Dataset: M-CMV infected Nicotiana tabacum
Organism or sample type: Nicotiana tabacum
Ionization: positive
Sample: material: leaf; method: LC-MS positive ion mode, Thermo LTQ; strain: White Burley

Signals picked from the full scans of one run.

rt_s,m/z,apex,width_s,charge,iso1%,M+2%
92,590.0,3.8e4,2,-,-,-
92,481.4,2.5e4,2,1,23,-
92,479.4,1.9e4,2,-,-,-
92,668.6,1.5e4,3,1,42,-
92,421.2,1.5e4,2,-,-,-
92,537.3,1.3e4,2,-,-,-
92,167.0,4.6e4,9,-,-,-
92,207.3,3.7e4,3,-,-,-
92,89.1,3.1e4,2,-,-,-
92,327.1,2.8e4,2,-,-,-
92,297.0,2.3e4,3,-,-,-
92,272.1,1.7e4,3,-,-,-
92,263.2,1.7e4,4,-,-,-
92,291.1,1.5e4,2,-,-,-
92,367.1,1.4e4,2,-,-,-
92,434.2,1.4e4,2,-,-,-
93,157.1,6.4e4,2,-,-,-
93,265.3,5.1e4,2,-,-,-
93,412.4,3.0e4,3,-,-,-
93,370.2,1.6e4,2,-,-,-
93,423.1,1.3e4,2,-,-,-
93,288.3,3.2e4,2,-,-,-
93,262.8,2.6e4,2,-,-,-
93,525.0,2.1e4,2,1,25,-
93,154.1,1.4e4,4,-,-,-
93,264.1,1.3e4,2,-,-,-
93,229.2,2.2e4,2,-,-,-
93,306.3,2.1e4,2,-,-,-
93,300.2,2.0e4,5,-,-,-
93,417.7,1.9e4,2,-,-,-
94,680.2,5.1e4,2,1,22,-
94,283.5,2.4e4,2,-,-,-
94,314.2,1.9e4,2,-,-,-
94,301.2,1.3e4,10,-,-,-
95,210.0,6.9e4,20,-,-,-
95,224.1,1.7e4,10,-,-,-
95,296.0,2.5e4,10,-,-,-
96,152.0,4.6e4,3,-,-,-
96,404.2,1.6e4,2,1,37,-
96,261.2,1.5e4,2,-,-,-
96,317.3,1.3e4,2,-,-,-
96,257.2,1.6e4,4,-,-,-
96,146.0,3.2e4,2,-,-,-
97,242.1,1.8e4,3,-,-,-
97,239.1,1.8e4,2,-,-,-
97,328.1,3.8e4,2,1,18,-
98,310.2,1.3e4,3,-,-,-
98,216.1,2.1e4,6,-,-,-
98,240.2,1.7e4,3,-,-,-
98,158.1,1.6e4,20,-,-,-
98,179.1,1.4e4,8,-,-,-
99,226.1,2.5e4,3,-,-,-
99,374.2,1.4e4,2,-,-,-
99,203.1,5.6e4,2,-,-,-
99,230.2,4.5e4,2,1,23,-
99,252.1,1.3e4,2,-,-,-
99,303.5,1.8e4,7,-,-,-
99,235.2,1.6e4,5,-,-,-
99,283.2,1.3e4,2,-,-,-
100,191.0,3.1e4,2,-,-,-
100,105.2,3.1e4,16,-,-,-
100,294.3,1.8e4,5,-,-,-
100,371.2,1.8e4,2,-,-,-
101,275.2,3.4e4,2,-,-,-
101,295.3,2.5e4,7,-,-,-
101,220.1,2.1e4,7,-,-,-
101,320.1,1.7e4,2,-,-,-
101,131.0,1.5e4,20,-,-,-
101,245.2,1.3e4,6,-,-,-
101,189.1,2.0e4,7,-,-,-
101,333.2,1.9e4,3,-,-,-
101,236.0,1.9e4,10,-,-,-
101,156.1,1.8e4,2,-,-,-
101,311.3,1.5e4,2,-,-,-
101,276.2,1.3e4,3,-,-,-
102,253.2,2.7e4,2,-,-,-
102,284.1,1.5e4,3,-,-,-
103,211.0,6.5e4,2,-,-,-
103,237.9,4.2e4,3,-,-,-
103,213.0,2.2e4,5,-,-,-
103,120.0,1.4e4,5,-,-,-
104,366.1,4.3e4,4,1,40,-
104,217.1,2.4e4,4,-,-,-
104,358.3,1.7e4,2,-,-,-
104,538.3,4.0e4,2,1,16,-
104,206.1,2.4e4,22,-,-,-
105,807.7,1.6e4,2,1,67,-
105,322.3,1.3e4,2,-,-,-
105,383.4,1.4e4,2,-,-,-
106,200.2,6.7e4,3,-,-,-
106,443.3,5.0e4,2,-,-,-
106,406.6,2.2e4,2,1,23,-
106,160.2,2.0e4,6,-,-,-
106,267.3,1.3e4,3,-,-,-
106,182.1,6.7e4,4,-,-,-
106,243.3,4.4e4,2,1,26,-
106,287.1,4.3e4,6,-,-,-
106,286.3,3.1e4,3,-,-,-
106,262.1,3.0e4,2,1,26,-
106,352.1,1.7e4,3,-,-,-
106,275.2,3.1e4,2,-,-,-
107,209.2,3.7e4,3,-,-,-
107,318.1,3.2e4,2,-,-,-
107,236.0,2.9e4,3,-,-,-
107,316.1,1.7e4,5,-,-,-
107,224.1,1.7e4,10,-,-,-
107,238.0,1.5e4,3,-,-,-
107,317.1,1.4e4,7,-,-,-
108,455.4,2.0e4,2,1,22,-
108,403.5,6.1e4,3,-,-,-
108,404.3,3.2e4,3,-,-,-
108,128.1,1.3e4,3,-,-,-
108,184.1,4.5e4,4,-,-,-
108,281.2,2.8e4,2,-,-,-
108,395.2,2.6e4,2,1,34,-
108,406.4,1.7e4,3,-,-,-
108,407.2,1.5e4,3,-,-,-
108,440.5,1.5e4,2,-,-,-
108,465.5,1.4e4,3,-,-,-
109,439.1,4.9e4,1,-,-,-
109,242.1,4.1e4,3,-,-,-
109,461.2,2.3e4,2,-,-,-
109,190.1,2.1e4,10,-,-,-
109,114.1,2.0e4,7,-,-,-
109,438.5,1.6e4,3,-,-,-
110,286.3,3.1e4,2,-,-,-
110,631.7,1.3e4,2,-,-,-
110,374.3,4.4e4,1,1,20,-
110,335.2,1.8e4,3,1,27,-
110,207.1,1.3e4,7,-,-,-
111,201.0,3.8e4,4,-,-,-
111,645.6,2.2e4,2,1,41,-
111,388.7,1.7e4,4,-,-,-
111,821.7,1.3e4,3,1,42,17
112,282.1,3.4e4,2,-,-,-
112,295.2,2.1e4,11,-,-,-
112,411.0,1.3e4,4,-,-,-
112,281.2,2.7e4,2,-,-,-
112,243.0,2.0e4,2,-,-,-
112,364.1,1.5e4,3,-,-,-
113,219.2,3.6e4,2,-,-,-
113,298.1,2.9e4,2,-,-,-
113,295.9,2.5e4,8,-,-,-
113,303.4,2.2e4,6,-,-,-
113,162.1,2.2e4,5,-,-,-
113,308.2,1.9e4,2,-,-,-
113,249.1,1.3e4,3,-,-,-
114,452.1,4.4e4,2,1,23,-
114,302.3,4.3e4,2,-,-,-
114,246.1,2.6e4,3,-,-,-
114,451.1,2.4e4,2,-,-,-
114,789.6,1.8e4,2,1,73,25
114,258.2,1.4e4,9,-,-,-
114,744.3,1.4e4,2,-,-,-
114,446.1,1.3e4,2,1,36,24
114,247.1,4.8e4,2,-,-,-
114,245.2,3.7e4,2,-,-,-
114,234.1,3.4e4,10,-,-,-
114,243.9,3.3e4,3,-,-,-
114,450.1,1.7e4,2,-,-,-
114,368.1,1.6e4,2,-,-,-
114,260.2,1.4e4,2,-,-,-
114,449.4,1.4e4,3,-,-,-
115,170.2,4.6e4,3,-,-,-
115,342.2,2.7e4,2,-,-,-
115,338.0,2.3e4,3,-,-,-
115,341.2,2.3e4,3,-,-,-
115,462.0,1.9e4,2,-,-,-
115,521.3,1.8e4,2,-,-,-
115,442.0,1.4e4,4,-,-,-
115,339.1,5.5e4,2,1,28,-
115,335.9,2.5e4,2,-,-,-
115,444.0,4.5e4,2,-,-,-
115,445.0,2.6e4,3,-,-,-
115,82.2,1.4e4,8,-,-,-
115,311.1,1.3e4,5,-,-,-
116,353.0,2.2e4,3,-,-,-
116,297.0,2.1e4,4,-,-,-
116,284.0,3.2e4,3,1,31,-
116,289.2,2.6e4,3,-,-,-
116,432.1,2.0e4,2,1,32,-
117,100.0,5.4e4,2,-,-,-
117,298.1,2.0e4,2,-,-,-
117,139.1,1.9e4,39,-,-,-
117,162.2,2.5e4,3,-,-,-
117,148.1,2.4e4,4,-,-,-
117,224.1,2.2e4,5,-,-,-
117,144.1,1.5e4,31,-,-,-
118,250.2,7.1e4,2,-,-,-
118,659.6,2.8e4,3,1,37,12
118,295.6,2.7e4,3,-,-,-
118,449.3,2.5e4,2,1,19,-
118,597.7,2.0e4,3,-,-,-
118,233.2,1.7e4,4,-,-,-
118,301.3,1.3e4,15,-,-,-
118,237.1,4.5e4,2,-,-,-
118,270.2,1.3e4,5,-,-,-
118,241.1,1.3e4,4,-,-,-
119,246.1,4.0e4,2,-,-,-
119,138.1,3.0e4,3,-,-,-
